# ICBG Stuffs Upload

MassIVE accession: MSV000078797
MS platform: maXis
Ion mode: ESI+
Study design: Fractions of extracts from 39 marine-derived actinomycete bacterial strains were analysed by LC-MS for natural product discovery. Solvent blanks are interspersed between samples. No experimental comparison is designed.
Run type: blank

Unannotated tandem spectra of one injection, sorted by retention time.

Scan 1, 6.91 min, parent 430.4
311.3 100
312.3 35
293.1 32
314.3 30
353.2 30
223.1 27
300.9 27
194.9 25
123.1 24
311.4 24
402.9 23
373.3 22
121.0 20
365.1 20
373.9 19
243.2 19
135.0 16
242.1 16
298.8 16
363.1 16
312.0 14
386.9 14
300.8 13
381.8 10
430.4 9
313.4 6
304.8 5

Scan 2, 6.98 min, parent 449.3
449.3 100
174.0 46
237.1 44
374.0 42
199.1 38
123.1 37
447.3 37
179.0 35
366.1 34
449.3 34
242.9 32
447.3 32
162.6 32
342.8 31
396.1 30
297.9 29
380.2 28
391.2 28
449.2 28
349.2 27
383.2 26
405.1 25
319.2 23
421.3 22
220.2 20
257.9 12
272.9 11
365.1 11
449.1 11
401.6 6
281.7 4

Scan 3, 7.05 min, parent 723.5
723.5 100
557.7 47
219.1 45
723.4 36
307.2 32
624.7 32
322.9 31
108.0 30
171.8 30
296.2 29
335.2 29
498.8 29
524.8 28
723.6 27
408.8 26
564.7 26
84.9 26
528.2 26
429.4 25
721.7 25
375.2 24
102.8 24
396.8 24
444.8 24
275.1 22
509.1 22
721.5 22
365.1 22
538.5 22
563.4 22
658.7 21
411.3 20
504.8 20
685.4 20
378.9 16
505.4 16

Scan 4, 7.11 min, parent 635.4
635.4 100
184.1 52
433.3 35
119.2 31
72.4 29
484.7 29
345.6 28
506.8 28
316.2 27
184.8 26
358.9 26
378.3 23
602.3 23
633.0 23
621.2 23
67.0 22
311.1 22
322.1 22
349.1 21
635.3 21
161.0 20
295.2 20
429.1 20
489.3 20
503.4 20
467.8 19
575.9 19
416.8 19
633.4 19
159.0 18
518.8 17
519.3 17
572.5 17
291.2 16
494.8 16
566.4 15

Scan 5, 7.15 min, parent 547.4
547.4 100
545.3 30
205.1 29
393.1 25
260.4 25
116.0 24
367.9 23
487.3 23
147.0 21
512.3 21
512.8 21
447.8 21
547.2 21
228.2 20
488.3 19
545.4 19
547.5 19
444.9 18
266.7 17
311.1 17
357.2 17
537.7 17
238.9 17
267.1 17
413.3 17
545.5 17
508.8 16
368.8 16
430.2 16
547.3 15
345.1 15
343.1 14
489.3 14
505.5 14
431.4 12
414.9 11

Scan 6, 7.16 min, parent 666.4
184.1 100
664.9 20
56.2 18
273.1 18
387.2 17
185.1 16
242.9 16
594.8 15
297.2 14
223.1 14
533.8 14
383.1 14
618.5 13
372.9 13
545.8 13
349.2 12
535.8 12
489.7 12
607.4 12
647.7 12
449.0 12
619.2 11
280.3 10
482.9 10
553.8 10
563.5 10
641.6 10
125.0 10
411.8 10
460.2 10
554.2 10
587.6 10
618.7 10
310.9 9
409.8 9
455.2 9

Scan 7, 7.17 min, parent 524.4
184.1 100
125.0 63
214.8 44
166.1 43
173.1 39
66.6 36
97.1 36
182.9 36
215.1 35
413.3 35
183.8 34
255.1 34
126.3 33
177.1 33
249.2 33
409.2 33
457.3 33
258.1 32
86.9 31
309.2 31
185.1 29
303.9 29
104.1 28
341.9 28
524.2 28
301.5 27
292.9 26
478.0 25
293.2 25
127.4 24
258.1 24
175.5 23
356.2 22
185.1 21
281.9 21
396.8 21

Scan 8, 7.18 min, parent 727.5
727.5 100
648.7 31
164.6 31
55.5 29
361.2 29
723.5 29
727.6 28
186.1 27
367.2 27
694.4 27
155.1 26
479.3 26
402.2 25
463.2 25
693.6 25
389.2 24
643.4 23
724.0 23
318.1 23
449.2 22
685.4 22
724.3 22
135.0 21
627.3 21
724.4 21
169.3 21
538.9 21
642.3 21
630.7 20
295.2 20
527.8 20
324.9 19
639.5 18
655.4 18
271.1 18
580.7 18

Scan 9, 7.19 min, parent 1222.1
301.1 100
282.6 29
981.6 26
937.6 26
548.1 24
633.3 24
245.1 22
598.9 22
171.0 21
921.8 21
523.0 19
798.5 18
574.8 18
672.9 18
818.2 18
930.9 18
1005.2 18
511.1 17
562.3 17
942.6 15
848.6 13
872.9 13
1094.4 13
885.8 12
302.1 11
285.0 11
1072.4 9
829.6 8
301.9 7
895.7 5
69.1 4

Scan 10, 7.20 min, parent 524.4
184.1 100
104.1 38
185.1 20
235.1 17
506.4 17
258.1 16
224.9 15
229.0 15
322.9 15
260.9 15
106.1 14
109.1 14
468.3 14
166.1 14
341.3 13
280.1 13
508.4 12
507.4 12
105.1 12
115.8 12
125.0 11
126.0 11
165.0 11
306.8 11
393.2 11
447.3 11
48.8 11
249.2 10
129.7 10
252.8 10
99.0 10
454.9 9
331.2 9
455.1 8
184.9 8
325.1 8

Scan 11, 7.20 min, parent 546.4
487.3 100
341.3 54
147.0 45
414.9 39
488.3 39
300.9 37
191.4 36
104.1 35
546.5 33
447.3 32
487.2 31
410.6 31
341.2 29
162.9 29
138.0 27
536.8 27
261.9 26
342.3 26
357.2 26
287.7 25
292.9 24
319.2 23
341.3 23
390.9 23
476.5 23
181.0 23
481.6 23
226.9 21
413.3 19
474.8 19
487.3 19
546.4 19
270.9 18
379.2 16
391.2 15
344.5 9

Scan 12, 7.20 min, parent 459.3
459.3 100
144.9 31
314.2 28
121.0 26
441.3 26
273.1 22
401.2 19
134.2 12
399.3 10
244.0 9
459.5 6

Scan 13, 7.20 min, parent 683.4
683.4 100
683.6 22
435.2 21
683.7 19
243.1 19
291.2 18
171.1 18
253.0 18
542.7 17
214.1 17
527.2 17
315.2 16
654.1 16
487.3 15
240.9 15
501.8 15
599.4 14
597.3 14
331.2 14
232.1 13
263.2 13
597.3 13
227.1 13
488.3 13
598.3 12
345.0 12
331.4 11
439.2 11
455.3 11
227.0 11
650.4 11
487.4 10
598.4 10
47.4 10
298.9 10
420.3 10

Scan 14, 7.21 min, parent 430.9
159.0 100
429.3 59
162.9 56
258.9 54
66.3 51
306.1 47
191.4 46
275.5 41
92.4 40
292.0 40
431.3 38
378.3 37
429.3 35
176.0 31
311.3 31
350.9 31
426.9 26

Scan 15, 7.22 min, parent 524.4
184.1 100
99.0 21
104.1 18
125.0 16
342.9 15
187.0 14
157.0 13
215.1 13
247.4 13
524.4 13
105.1 12
212.1 12
252.8 12
368.0 12
506.4 11
186.1 11
147.0 11
98.0 10
267.3 10
397.0 10
71.6 10
75.0 10
197.1 10
322.9 10
127.0 9
176.0 9
290.9 9
306.9 9
336.9 9
296.1 9
382.2 9
451.2 9
258.1 9
151.0 9
388.0 9
438.4 9

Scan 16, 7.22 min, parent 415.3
415.3 100
360.8 56
111.1 53
415.4 49
367.1 47
213.0 46
141.0 41
277.1 39
190.0 37
388.2 34
364.3 26
325.1 23
377.0 23
415.2 18

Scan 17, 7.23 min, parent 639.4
639.4 100
553.3 19
494.2 18
347.2 18
313.2 17
393.2 17
489.3 17
554.3 17
585.4 17
606.5 17
299.1 16
249.1 16
500.8 16
607.0 15
607.4 15
209.2 15
639.1 15
232.1 15
536.8 14
575.3 14
439.0 14
184.1 13
226.0 13
392.9 13
305.2 13
419.2 13
414.8 12
348.2 12
636.5 12
243.1 12
349.1 12
295.2 11
555.3 11
173.0 11
183.2 11
323.9 11

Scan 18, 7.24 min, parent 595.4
595.4 100
518.3 37
109.1 35
509.3 34
482.8 31
321.0 30
591.9 30
592.9 28
375.2 28
147.1 27
593.0 27
595.5 27
378.4 26
485.1 26
308.1 25
325.2 25
331.2 25
466.8 24
199.1 24
265.2 24
243.1 23
395.3 23
593.4 21
592.4 20
562.8 19
565.6 19
184.9 19
275.1 19
258.7 18
320.9 18
531.2 18
282.9 17
513.1 17
422.8 16
457.3 15
555.8 15

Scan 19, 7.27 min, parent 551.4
551.4 100
465.3 31
323.2 23
157.4 23
526.8 23
111.0 21
551.7 20
130.8 19
185.1 18
178.1 16
162.9 15
544.0 15
319.2 15
347.3 15
468.3 15
205.0 14
524.0 14
341.2 13
374.9 13
466.9 13
497.3 13
116.0 13
122.9 13
265.9 13
434.4 13
513.3 13
329.2 12
466.3 12
112.8 12
214.1 12
296.3 12
466.3 12
290.1 10
379.2 10
272.2 10
551.5 10

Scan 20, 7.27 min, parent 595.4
595.4 100
510.4 49
337.6 43
145.1 40
419.3 40
476.8 36
553.3 36
391.2 35
535.6 32
509.3 31
595.5 31
191.9 31
227.1 30
290.2 30
595.3 30
312.3 29
232.1 28
247.1 28
541.5 28
592.6 28
360.9 27
510.3 27
568.8 26
243.1 25
394.9 25
221.0 24
428.8 24
562.8 24
593.3 24
526.3 23
209.1 22
547.3 22
593.4 21
359.8 19
459.4 19
595.6 19

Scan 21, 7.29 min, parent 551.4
551.4 100
465.2 62
215.1 29
140.1 26
449.3 26
118.0 23
179.0 23
188.1 22
514.3 22
188.1 21
341.8 21
428.2 21
509.4 21
96.1 20
162.9 20
551.7 20
314.9 19
209.1 19
414.9 19
425.2 19
111.0 18
257.9 18
435.3 18
237.0 17
112.7 17
249.1 17
301.0 17
342.0 17
466.3 17
430.9 17
549.4 17
297.8 16
345.3 16
424.8 16
297.2 16
431.3 16

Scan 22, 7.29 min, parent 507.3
507.3 100
127.0 34
396.9 25
261.9 22
467.4 21
215.1 21
491.3 20
291.2 19
422.2 18
142.1 17
151.5 17
259.1 17
175.1 16
295.8 16
417.3 16
258.9 15
371.2 15
390.2 15
505.3 15
227.8 14
284.2 14
398.1 14
158.6 13
243.1 13
435.2 13
444.8 13
505.2 13
361.4 12
421.2 12
141.0 12
249.2 12
306.9 12
505.4 12
189.2 11
436.1 11
319.2 11

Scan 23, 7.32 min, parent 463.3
463.3 100
391.2 21
377.2 20
215.1 18
111.0 14
130.0 13
418.9 12
98.5 11
123.1 11
346.9 11
222.1 10
463.4 10
173.0 9
183.0 9
186.1 8
337.2 8
372.3 8
284.6 8
291.2 8
394.3 8
193.1 7
233.2 7
386.2 7
391.1 7
405.2 7
416.4 7
277.1 7
325.0 7
236.7 7
218.1 7
231.0 7
377.2 7
390.3 7
346.0 6
405.1 6
463.4 6

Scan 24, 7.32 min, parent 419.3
419.3 100
199.1 28
222.9 27
354.8 24
284.9 21
417.4 20
241.1 19
193.1 19
275.2 18
248.2 18
333.2 18
363.3 17
313.3 17
267.0 16
293.1 15
289.1 14
293.1 13
362.5 13
212.2 13
361.9 12
214.9 12
415.7 11
91.0 10
221.0 10
292.9 8

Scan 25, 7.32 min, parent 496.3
496.3 100
159.0 36
334.9 32
146.1 31
272.9 29
316.0 28
346.2 27
315.9 26
389.3 25
387.2 23
182.0 21
180.1 20
358.2 20
211.1 18
382.3 18
331.2 17
390.3 16
447.7 13
271.8 12
227.0 8
432.8 8
276.6 5
262.1 5

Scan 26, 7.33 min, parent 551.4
551.3 100
548.7 55
532.1 46
433.3 42
465.2 41
297.9 40
213.0 39
430.8 39
319.5 39
409.2 38
190.9 36
247.9 35
466.2 33
474.8 33
484.8 33
349.1 32
199.1 32
466.3 32
308.2 31
549.2 31
421.5 30
551.3 30
319.9 29
355.3 28
303.9 27
420.8 27
478.8 25
432.3 25
483.3 25
551.6 25
326.8 24
548.3 23
345.4 20
427.7 19
454.9 17
424.8 16

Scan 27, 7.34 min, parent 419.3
419.3 100
417.4 35
101.1 24
64.5 24
200.9 24
186.1 22
209.0 21
419.2 21
317.3 21
147.0 20
93.7 19
333.2 19
155.1 19
142.1 18
293.1 18
361.6 18
240.9 18
418.9 18
95.1 17
242.9 17
354.2 17
360.2 17
294.1 16
394.3 16
212.3 16
222.9 16
212.1 15
334.2 15
46.2 14
183.8 14
295.0 14
187.1 14
319.2 14
112.1 14
155.1 13
274.9 13

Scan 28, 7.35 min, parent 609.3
609.3 100
609.4 42
406.9 25
79.8 20
594.2 20
607.4 20
566.8 20
417.8 19
224.9 18
566.8 18
406.4 17
242.9 17
322.9 16
379.8 16
487.3 16
590.4 16
261.2 16
556.8 16
334.9 15
584.9 15
459.8 14
277.1 13
401.0 13
159.0 13
536.1 13
607.2 12
609.0 12
573.4 12
602.7 12
609.5 12
523.7 11
559.7 11
591.7 11
176.1 11
607.3 10
139.7 10

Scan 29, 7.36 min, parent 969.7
631.7 100
500.4 97
337.1 84
655.3 81
698.7 81
226.9 79
538.8 79
288.9 78
891.1 78
598.8 76
131.1 74
424.9 74
588.5 74
898.3 72
715.2 71
496.5 67
843.6 67
78.0 66
673.2 66
950.7 66
172.0 64
969.7 64
722.7 60
826.6 59
560.9 57
320.2 53
373.2 53
780.6 52
228.4 48
431.3 48
863.6 48
498.9 47
329.2 45
537.4 45
967.8 45
779.7 43

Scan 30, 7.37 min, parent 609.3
609.3 100
588.1 37
181.1 35
408.9 34
294.9 32
360.9 30
402.8 29
235.1 28
301.1 28
472.3 28
507.3 28
578.7 27
582.8 27
607.3 27
509.3 27
271.0 25
283.7 24
606.5 24
304.2 22
538.8 22
282.3 21
393.8 20
432.4 20
435.0 19
447.3 19
594.3 18
609.4 18
159.0 17
227.0 16
539.9 12
544.3 5
130.7 3
